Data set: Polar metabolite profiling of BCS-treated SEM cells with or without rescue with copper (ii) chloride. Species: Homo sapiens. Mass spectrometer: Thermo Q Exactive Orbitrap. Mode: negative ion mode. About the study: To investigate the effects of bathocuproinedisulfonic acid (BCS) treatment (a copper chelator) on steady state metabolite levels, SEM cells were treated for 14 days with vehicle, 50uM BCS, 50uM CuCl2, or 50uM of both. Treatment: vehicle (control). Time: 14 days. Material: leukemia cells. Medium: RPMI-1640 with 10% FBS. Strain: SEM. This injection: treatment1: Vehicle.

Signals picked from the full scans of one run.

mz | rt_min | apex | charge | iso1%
184.023 | 5.01 | 3.4e6 | - | -
257.970 | 5.03 | 3.3e7 | - | -
274.980 | 5.03 | 1.1e7 | - | -
350.976 | 5.03 | 1.6e8 | 1 | 15
231.990 | 5.03 | 3.5e7 | - | -
244.974 | 5.03 | 1.2e7 | - | -
141.985 | 5.03 | 2.3e6 | - | -
394.757 | 5.05 | 7.2e6 | - | -
255.982 | 5.05 | 3.6e6 | - | -
260.006 | 5.06 | 3.9e6 | - | -
199.991 | 5.06 | 3.1e6 | - | -
246.985 | 5.06 | 3.0e6 | - | -
394.745 | 5.08 | 2.9e6 | - | -
396.022 | 5.08 | 2.7e6 | - | -
273.976 | 5.08 | 7.3e7 | - | -
139.989 | 5.08 | 3.5e7 | - | -
217.987 | 5.08 | 1.9e7 | - | -
216.979 | 5.08 | 1.4e7 | - | -
258.090 | 5.08 | 1.2e7 | - | -
395.170 | 5.08 | 8.6e6 | - | -
171.015 | 5.08 | 7.3e6 | - | -
139.023 | 5.08 | 5.0e6 | - | -
262.984 | 5.08 | 4.7e6 | - | -
225.997 | 5.08 | 4.2e6 | - | -
154.996 | 5.08 | 2.9e6 | - | -
88.106 | 5.08 | 2.7e6 | - | -
258.026 | 5.10 | 2.4e6 | - | -
228.013 | 5.11 | 1.8e7 | 1 | 14
261.974 | 5.11 | 5.8e6 | - | -
205.974 | 5.11 | 2.9e6 | - | -
138.942 | 5.11 | 2.4e6 | - | -
193.008 | 5.13 | 9.3e6 | - | -
123.986 | 5.13 | 5.3e6 | - | -
94.996 | 5.13 | 2.6e6 | - | -
164.018 | 5.13 | 2.4e6 | - | -
87.885 | 5.15 | 2.4e7 | - | -
394.931 | 5.15 | 7.5e6 | - | -
301.011 | 5.15 | 4.2e6 | - | -
391.182 | 5.15 | 3.5e6 | - | -
398.805 | 5.15 | 2.9e6 | - | -
174.099 | 5.15 | 2.4e6 | - | -
168.046 | 5.15 | 2.1e6 | - | -
277.991 | 5.17 | 4.5e6 | - | -
199.983 | 5.18 | 1.8e7 | - | -
258.096 | 5.18 | 8.0e6 | - | -
177.979 | 5.18 | 5.1e6 | - | -
184.023 | 5.18 | 3.0e6 | - | -
171.996 | 5.18 | 2.9e6 | - | -
198.986 | 5.18 | 2.5e6 | - | -
395.009 | 5.20 | 1.4e7 | - | -
395.035 | 5.20 | 5.8e6 | - | -
197.481 | 5.20 | 8.7e6 | - | -
147.030 | 5.20 | 7.5e6 | - | -
173.007 | 5.20 | 3.8e6 | - | -
167.005 | 5.20 | 3.2e6 | - | -
228.008 | 5.20 | 2.3e6 | - | -
257.981 | 5.23 | 3.6e9 | 1 | 14
138.986 | 5.23 | 5.2e8 | - | -
229.987 | 5.23 | 2.9e8 | - | -
275.980 | 5.23 | 7.1e7 | - | -
303.975 | 5.23 | 6.0e7 | - | -
233.982 | 5.23 | 3.3e7 | - | -
200.018 | 5.23 | 3.2e7 | - | -
205.987 | 5.23 | 3.2e7 | - | -
140.982 | 5.23 | 2.6e7 | - | -
199.010 | 5.23 | 2.2e7 | - | -
153.992 | 5.23 | 1.0e7 | - | -
256.973 | 5.23 | 6.8e6 | - | -
202.987 | 5.23 | 4.5e6 | - | -
261.990 | 5.23 | 4.4e6 | - | -
214.995 | 5.23 | 3.6e6 | - | -
218.990 | 5.23 | 2.1e6 | - | -
380.987 | 5.23 | 2.1e6 | - | -
230.982 | 5.25 | 9.7e6 | - | -
277.975 | 5.25 | 7.6e6 | - | -
232.993 | 5.25 | 5.9e6 | - | -
232.974 | 5.27 | 4.2e7 | - | -
259.984 | 5.28 | 4.2e8 | - | -
169.992 | 5.28 | 3.6e8 | - | -
197.987 | 5.28 | 3.6e8 | 1 | 9
234.969 | 5.28 | 4.9e6 | - | -
260.969 | 5.28 | 3.7e6 | - | -
229.974 | 5.28 | 1.9e6 | - | -
257.953 | 5.29 | 1.4e7 | - | -
257.945 | 5.29 | 4.9e6 | - | -
261.178 | 5.29 | 4.0e6 | - | -
196.979 | 5.30 | 5.4e7 | - | -
138.020 | 5.30 | 5.0e7 | - | -
206.990 | 5.30 | 4.1e6 | - | -
352.981 | 5.30 | 3.0e6 | - | -
170.995 | 5.32 | 2.5e7 | 1 | 9
394.931 | 5.32 | 8.9e6 | - | -
197.977 | 5.32 | 5.7e6 | - | -
257.955 | 5.32 | 2.8e6 | - | -
258.010 | 5.34 | 1.2e7 | - | -
395.035 | 5.34 | 6.3e6 | - | -
277.990 | 5.34 | 4.1e6 | - | -
154.985 | 5.35 | 1.1e7 | - | -
87.997 | 5.35 | 8.0e6 | - | -
189.992 | 5.35 | 6.3e6 | - | -
164.989 | 5.35 | 5.7e6 | - | -
228.008 | 5.35 | 2.6e6 | - | -
309.985 | 5.37 | 8.4e6 | - | -
164.018 | 5.37 | 2.5e6 | - | -
205.982 | 5.37 | 2.5e6 | - | -
241.974 | 5.37 | 2.2e6 | - | -
153.992 | 5.40 | 1.2e7 | - | -
258.000 | 5.40 | 8.8e6 | - | -
214.995 | 5.40 | 3.2e6 | - | -
398.809 | 5.40 | 2.6e6 | - | -
153.989 | 5.40 | 2.0e6 | - | -
261.980 | 5.42 | 3.2e7 | 1 | 13
394.955 | 5.42 | 3.0e7 | - | -
258.093 | 5.42 | 1.0e7 | - | -
261.995 | 5.42 | 5.4e6 | - | -
214.987 | 5.42 | 5.2e6 | - | -
795.940 | 5.42 | 4.3e6 | - | -
235.977 | 5.42 | 3.9e6 | - | -
200.013 | 5.42 | 3.5e6 | - | -
202.987 | 5.42 | 3.2e6 | - | -
139.029 | 5.42 | 2.4e6 | - | -
258.018 | 5.44 | 4.2e6 | - | -
123.999 | 5.45 | 1.0e7 | - | -
205.974 | 5.45 | 3.5e6 | - | -
154.996 | 5.45 | 3.4e6 | - | -
243.986 | 5.45 | 3.1e6 | - | -
307.022 | 5.46 | 2.7e6 | - | -
259.977 | 5.47 | 3.1e8 | - | -
140.982 | 5.47 | 2.3e7 | - | -
245.982 | 5.47 | 1.9e7 | - | -
185.969 | 5.47 | 8.7e6 | - | -
394.867 | 5.49 | 2.2e6 | - | -
260.988 | 5.49 | 4.1e7 | - | -
227.005 | 5.49 | 2.3e7 | - | -
151.981 | 5.49 | 1.0e7 | - | -
398.958 | 5.49 | 9.0e6 | - | -
304.978 | 5.49 | 8.9e6 | - | -
134.007 | 5.49 | 5.4e6 | - | -
88.108 | 5.49 | 2.8e6 | - | -
229.975 | 5.49 | 2.1e6 | - | -
352.971 | 5.52 | 1.7e7 | - | -
218.990 | 5.52 | 2.1e6 | - | -
155.000 | 5.54 | 2.2e7 | - | -
123.986 | 5.54 | 3.2e6 | - | -
229.016 | 5.54 | 2.6e6 | - | -
397.964 | 5.56 | 4.6e7 | 1 | 16
111.994 | 5.57 | 5.2e6 | - | -
791.018 | 5.57 | 4.1e6 | - | -
202.987 | 5.57 | 3.1e6 | - | -
171.996 | 5.57 | 3.0e6 | - | -
88.107 | 5.57 | 2.9e6 | - | -
199.991 | 5.57 | 2.7e6 | - | -
176.984 | 5.57 | 2.2e6 | - | -
276.988 | 5.59 | 4.2e7 | - | -
394.897 | 5.59 | 7.5e6 | - | -
306.949 | 5.59 | 2.9e6 | - | -
308.981 | 5.59 | 5.3e7 | - | -
231.982 | 5.59 | 2.5e7 | - | -
155.993 | 5.59 | 1.7e7 | - | -
174.002 | 5.59 | 5.1e6 | - | -
307.004 | 5.59 | 3.1e6 | - | -
198.986 | 5.59 | 2.5e6 | - | -
139.029 | 5.59 | 2.5e6 | - | -
793.942 | 5.62 | 4.4e7 | - | -
153.992 | 5.62 | 1.1e7 | - | -
277.995 | 5.62 | 8.4e6 | - | -
112.987 | 5.62 | 4.6e6 | - | -
207.982 | 5.62 | 3.4e6 | - | -
206.990 | 5.62 | 3.2e6 | - | -
263.972 | 5.62 | 2.5e6 | - | -
394.939 | 5.64 | 2.3e7 | - | -
321.985 | 5.64 | 5.9e6 | - | -
795.942 | 5.64 | 4.6e6 | - | -
278.983 | 5.64 | 4.5e6 | - | -
229.016 | 5.64 | 2.3e6 | - | -
307.022 | 5.66 | 2.7e6 | - | -
790.943 | 5.66 | 6.2e8 | 1 | 34
260.980 | 5.66 | 4.3e7 | - | -
171.988 | 5.66 | 1.7e7 | - | -
212.018 | 5.66 | 4.2e6 | - | -
88.107 | 5.66 | 3.5e6 | - | -
205.974 | 5.66 | 3.5e6 | - | -
258.004 | 5.68 | 1.0e7 | - | -
307.989 | 5.69 | 7.7e7 | 1 | 11
87.885 | 5.69 | 3.1e7 | - | -
153.993 | 5.69 | 1.1e7 | - | -
203.995 | 5.69 | 1.1e7 | - | -
258.000 | 5.69 | 9.4e6 | - | -
87.997 | 5.69 | 8.9e6 | - | -
87.884 | 5.69 | 8.9e6 | - | -
123.994 | 5.69 | 6.1e6 | - | -
184.961 | 5.69 | 4.0e6 | - | -
138.942 | 5.69 | 2.0e6 | - | -
395.968 | 5.71 | 5.5e8 | - | -
396.961 | 5.71 | 2.8e8 | - | -
257.874 | 5.71 | 1.1e7 | - | -
198.002 | 5.71 | 4.2e6 | - | -
228.997 | 5.71 | 3.9e6 | - | -
394.945 | 5.73 | 4.9e7 | - | -
394.924 | 5.73 | 1.7e7 | - | -
